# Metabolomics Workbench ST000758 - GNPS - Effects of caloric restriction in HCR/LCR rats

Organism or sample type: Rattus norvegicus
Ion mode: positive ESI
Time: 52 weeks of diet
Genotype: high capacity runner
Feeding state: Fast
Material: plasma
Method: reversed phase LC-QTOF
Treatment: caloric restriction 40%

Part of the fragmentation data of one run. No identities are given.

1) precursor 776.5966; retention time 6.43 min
mid	185.0754 / 277.2141 / 327.2835 / 355.1839 / 367.3324 / 370.3567 / 373.1979 / 383.3224 / 383.3336 / 407.1966 / 465.3568 / 478.3434 / 504.3533 / 585.4932 / 589.4899 / 615.4868 / 623.5016 / 709.4687 / 723.5181 / 741.1920 / 741.5374 / 741.5662 / 747.4890 / 747.5546 / 748.5621 / 760.5773 / 768.5774
high	718.5622 / 741.4146 / 746.5542 / 746.5851
top	184.0733 / 369.3517 / 758.5620 / 759.5638 / 768.5405

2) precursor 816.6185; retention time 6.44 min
mid	184.0727
high	816.6119
top	758.5643

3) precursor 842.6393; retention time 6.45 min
mid	184.0731
high	842.6285
top	784.5803

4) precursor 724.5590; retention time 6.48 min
low	383.3309 / 583.5076 / 689.5216 / 707.5367
mid	313.2730 / 337.2743 / 369.3494 / 451.3033 / 666.5069
high	427.3036
top	575.5034 / 724.5679

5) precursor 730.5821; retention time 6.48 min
low	362.2012 / 370.3590 / 401.3402 / 712.5544
mid	367.3350 / 383.3274 / 385.3463 / 677.5484 / 695.5553
high	184.0729
top	369.3509

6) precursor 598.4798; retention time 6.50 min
low	161.1347 / 170.0795 / 230.1402
high	369.3518 / 538.4209
top	598.4786

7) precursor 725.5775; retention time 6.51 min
low	71.0893 / 109.1017 / 396.3488 / 540.2736
mid	313.2716 / 367.3316 / 370.3308 / 370.3589 / 384.3326 / 452.3224 / 579.3404 / 665.4200 / 665.5120 / 666.4835 / 690.5105 / 690.5458 / 708.5301
high	337.2710 / 338.2729 / 369.3556 / 427.3016 / 451.2999 / 575.4929 / 592.4847 / 667.4957
top	428.3073 / 452.3012 / 576.5039

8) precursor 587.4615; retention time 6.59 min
low	135.1204 / 175.1466
mid	149.1336 / 161.1325 / 180.1774 / 201.1136 / 244.2090 / 371.3473 / 397.3835 / 398.3802 / 530.4779 / 552.4242
high	552.4590 / 570.4597 / 587.4622
top	369.3488 / 370.3558

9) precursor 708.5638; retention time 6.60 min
mid	184.0702 / 340.2034 / 369.3506 / 383.3302 / 667.2265 / 690.5303 / 691.4843
top	579.5299 / 708.5698

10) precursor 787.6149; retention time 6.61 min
low	161.1319 / 333.1997 / 351.2128 / 365.1950 / 702.5511 / 720.5518 / 735.5538 / 760.5684 / 769.5750 / 774.5807 / 785.0273
mid	186.0777 / 348.1877 / 366.1989 / 383.2031 / 384.2070 / 401.2086 / 734.5452 / 752.5491 / 768.5801 / 770.5482
high	185.0767 / 785.5875
top	184.0730 / 369.3508 / 370.3545 / 772.5781 / 773.5839 / 784.5770

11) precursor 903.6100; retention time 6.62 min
low	265.1813 / 346.1748 / 369.3541 / 594.3480 / 760.4695 / 816.5358 / 830.5319
mid	163.1113 / 217.1583 / 306.1072 / 468.2150 / 519.1977 / 630.3106 / 686.3763 / 742.4384 / 759.4589 / 770.5037
high	575.2626 / 687.3864 / 743.4458
top	219.1736 / 524.2718 / 631.3206 / 903.6182

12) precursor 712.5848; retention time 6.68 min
low	367.3355 / 369.3476
mid	413.2864 / 577.5131 / 695.5515
high	677.5463 / 712.5758
top	383.3292

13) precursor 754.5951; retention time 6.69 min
mid	333.2049 / 351.2154 / 367.3339 / 701.5417 / 719.5549 / 737.5640
top	369.3503 / 754.5909

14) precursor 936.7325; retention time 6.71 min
low	277.2156 / 293.2126 / 294.2137 / 369.3446 / 491.4032 / 505.3515 / 507.3942 / 521.3420 / 527.3661 / 529.3814 / 545.3801 / 590.4827 / 591.4805 / 605.4761 / 606.4818 / 627.4545 / 644.4600 / 777.5669 / 783.5992 / 835.5812 / 835.6118 / 863.4299 / 865.6735 / 918.6578 / 918.7163 / 919.6156
mid	467.3724 / 589.4797 / 607.4786 / 645.4634 / 761.5836 / 801.6203 / 883.6909 / 901.7014 / 919.4966
top	936.7373

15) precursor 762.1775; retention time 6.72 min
low	125.0009
mid	186.0779
high	185.0766
top	184.0737

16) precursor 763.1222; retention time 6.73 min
low	125.0002
mid	186.0783
high	185.0771
top	184.0739

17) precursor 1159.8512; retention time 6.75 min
low	184.0741 / 504.3351 / 763.5941 / 764.5922 / 765.5990 / 779.5485 / 780.0564 / 780.5540 / 782.5656 / 798.5933 / 799.5973 / 922.5046 / 1055.7585 / 1156.1276
mid	760.5778 / 761.5825 / 762.5876
top	1159.8433

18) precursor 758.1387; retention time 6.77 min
low	371.3578
mid	369.3509 / 370.3537
top	184.0736

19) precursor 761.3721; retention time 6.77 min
mid	125.0008 / 759.1406
high	185.0764
top	184.0736

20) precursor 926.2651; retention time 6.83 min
low	281.0493 / 283.0487 / 285.0047 / 297.0820 / 299.0727 / 300.0102 / 341.0171 / 342.0204 / 343.0183 / 356.0645 / 369.3502 / 372.1048 / 445.1213 / 446.1227 / 505.1048 / 519.1351 / 521.1348 / 526.3422 / 579.5406 / 908.5768 / 908.6444 / 909.5257
mid	184.0735 / 355.0689 / 357.0718 / 371.0992 / 373.1006 / 429.0891 / 430.0887 / 431.0870 / 447.1178 / 810.5947 / 891.2274
high	811.6013
top	926.2609

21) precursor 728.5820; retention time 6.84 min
low	530.5242
mid	264.2679 / 307.1912 / 325.2016 / 343.2101 / 367.3340 / 548.5343 / 693.5464 / 711.5456
high	710.5889
top	369.3507 / 728.5817

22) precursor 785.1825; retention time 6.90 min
low	749.5063 / 782.5652 / 783.6158
mid	147.1215 / 185.0770 / 186.0758 / 189.1618 / 259.2308 / 383.3698 / 750.5349 / 760.5916 / 761.5724 / 783.5645
high	370.3554
top	184.0726 / 369.3489

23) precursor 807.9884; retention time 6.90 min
mid	185.0756
high	184.0732 / 788.6016
top	786.5953 / 787.5985

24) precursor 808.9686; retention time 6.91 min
mid	185.0766 / 603.5286 / 790.6083
high	625.5123 / 749.5012 / 789.6039
top	184.0730 / 786.5942 / 787.5996 / 788.6022

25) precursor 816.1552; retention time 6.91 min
low	760.5698 / 812.5978
mid	185.0751 / 186.0775 / 369.3475 / 370.3549 / 758.5789 / 759.5670
top	184.0723 / 786.5948 / 787.6017 / 810.5970 / 811.5956

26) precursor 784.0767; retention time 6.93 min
low	782.5541
mid	185.0750 / 761.5963 / 762.5861
high	369.3507
top	184.0729

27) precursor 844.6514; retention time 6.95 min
mid	184.0727 / 844.6466
top	786.5956

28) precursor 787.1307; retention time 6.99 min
mid	125.0001 / 185.0759
top	184.0731

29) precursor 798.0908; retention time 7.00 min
low	626.5145
mid	369.3494 / 502.3283 / 625.5127 / 749.4952 / 750.5106
high	798.0873
top	184.0733 / 786.5972 / 787.5998

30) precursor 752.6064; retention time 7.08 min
mid	331.1894 / 349.1995 / 367.2098 / 699.5288 / 717.5382 / 735.5494
top	369.3501

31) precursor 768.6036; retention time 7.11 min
low	365.1956 / 383.2045
mid	347.1837 / 709.5108 / 733.5366 / 751.5461
top	369.3505

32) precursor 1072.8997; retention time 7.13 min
low	546.4257 / 812.5945
mid	371.3571 / 502.4270 / 511.4159 / 521.4028 / 527.4490 / 528.4417 / 544.4305 / 545.4401 / 787.5980
high	370.3548
top	369.3500 / 574.5137 / 1072.9095

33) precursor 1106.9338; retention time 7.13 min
low	518.5170 / 812.6141
mid	264.2701 / 265.2704 / 485.3972 / 502.4237 / 555.5404 / 1106.9248
high	527.4420 / 537.5320 / 552.5328 / 553.5369 / 554.5396
top	369.3502 / 534.5223 / 535.5251 / 536.5302

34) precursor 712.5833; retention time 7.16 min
low	243.2132 / 370.3517
mid	293.2107 / 309.2042 / 383.3327 / 384.3339 / 385.3383 / 652.5000 / 659.5369 / 694.5588 / 695.5511
high	677.5411
top	367.3355 / 369.3494 / 712.5805

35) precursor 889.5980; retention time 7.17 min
low	163.1148 / 307.1129 / 346.1794
mid	184.0737 / 362.1686 / 363.1797 / 524.2769 / 525.2867 / 564.3451 / 580.3422 / 581.3402 / 686.3778 / 687.3896 / 742.4384 / 743.4461 / 798.4995 / 812.6099
high	219.1740
top	799.5070 / 889.6083

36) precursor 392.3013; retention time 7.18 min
low	168.0393
mid	167.0355 / 279.1578 / 280.1652
top	149.0234 / 150.0277

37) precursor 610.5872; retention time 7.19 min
low	147.1173 / 161.1287 / 534.5201 / 575.4821
mid	59.0635
high	369.3499
top	610.5807

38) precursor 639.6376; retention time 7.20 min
low	279.1151 / 335.1758 / 336.1828 / 370.3441 / 371.3624 / 397.0587 / 534.5424 / 552.5080 / 566.2401 / 622.3903
mid	264.2644 / 369.3501 / 370.3552 / 454.1436 / 509.1752 / 510.1784 / 510.2758 / 516.5111 / 552.5341 / 566.3500 / 621.5941 / 622.4146
high	88.1133 / 534.5159 / 622.3079
top	639.6379

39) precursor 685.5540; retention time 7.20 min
low	135.1190 / 147.1193 / 161.1319 / 173.1328 / 367.3386 / 370.3480 / 370.3690 / 384.3388 / 429.1064 / 503.4490 / 650.5430 / 667.5444 / 676.2897
mid	317.2128 / 383.3250 / 534.5139
high	369.3485
top	685.5471

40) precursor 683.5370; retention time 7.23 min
low	337.2681 / 367.3407 / 648.5002 / 666.4886
mid	338.2798 / 666.5175
high	369.3499
top	383.3319 / 683.5369
